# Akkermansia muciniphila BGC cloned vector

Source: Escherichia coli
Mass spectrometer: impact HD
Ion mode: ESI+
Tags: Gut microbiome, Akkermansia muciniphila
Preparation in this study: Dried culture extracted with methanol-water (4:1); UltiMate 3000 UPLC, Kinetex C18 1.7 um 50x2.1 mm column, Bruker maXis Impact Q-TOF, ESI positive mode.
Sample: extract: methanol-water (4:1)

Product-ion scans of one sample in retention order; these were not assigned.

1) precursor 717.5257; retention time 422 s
95.0860 5
123.1175 3
135.1170 5
237.2211 6
265.2551 7
280.2621 4
311.2573 5
575.5040 100
576.5065 40
577.5115 11

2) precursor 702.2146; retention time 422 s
223.0642 40
225.0443 30
285.0103 41
299.0610 71
355.0685 100
356.0720 45
359.0294 53
371.1023 39
429.0873 26
561.4844 29

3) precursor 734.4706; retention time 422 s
164.0096 11
167.9792 14
185.9911 10
413.2029 9
478.2394 10
575.5041 13
591.5361 15
597.4844 12
695.4626 10
734.4693 100

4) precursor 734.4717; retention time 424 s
164.0083 12
301.2097 9
413.2049 11
478.2256 8
563.5056 9
575.5009 10
591.5413 10
592.5367 8
597.4813 16
734.4702 100

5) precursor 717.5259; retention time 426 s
95.0861 4
121.1019 5
135.1154 4
164.0096 5
237.2208 7
265.2538 8
280.2637 6
575.5040 100
576.5078 42
577.5123 12

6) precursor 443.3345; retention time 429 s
107.9674 6
443.3351 100

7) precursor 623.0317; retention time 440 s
393.9706 16
413.9773 14
415.9721 10
455.9886 13
475.9940 17
477.9892 34
540.0062 83
541.0078 11
558.0161 25
623.0318 100

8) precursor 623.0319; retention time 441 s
393.9707 18
413.9762 12
415.9713 11
455.9871 11
475.9937 18
477.9891 30
540.0056 84
541.0093 10
558.0161 30
623.0326 100

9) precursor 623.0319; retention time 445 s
331.9532 10
393.9698 20
415.9723 10
455.9885 16
475.9926 23
477.9882 29
540.0056 80
541.0054 9
558.0170 31
623.0327 100

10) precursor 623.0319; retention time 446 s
393.9710 13
413.9772 11
415.9728 10
455.9875 12
475.9948 17
477.9894 31
540.0059 74
541.0059 7
558.0157 27
623.0323 100

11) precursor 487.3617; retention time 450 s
487.3611 100

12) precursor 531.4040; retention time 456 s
105.0007 100
107.9663 38
196.9914 58
458.3981 43
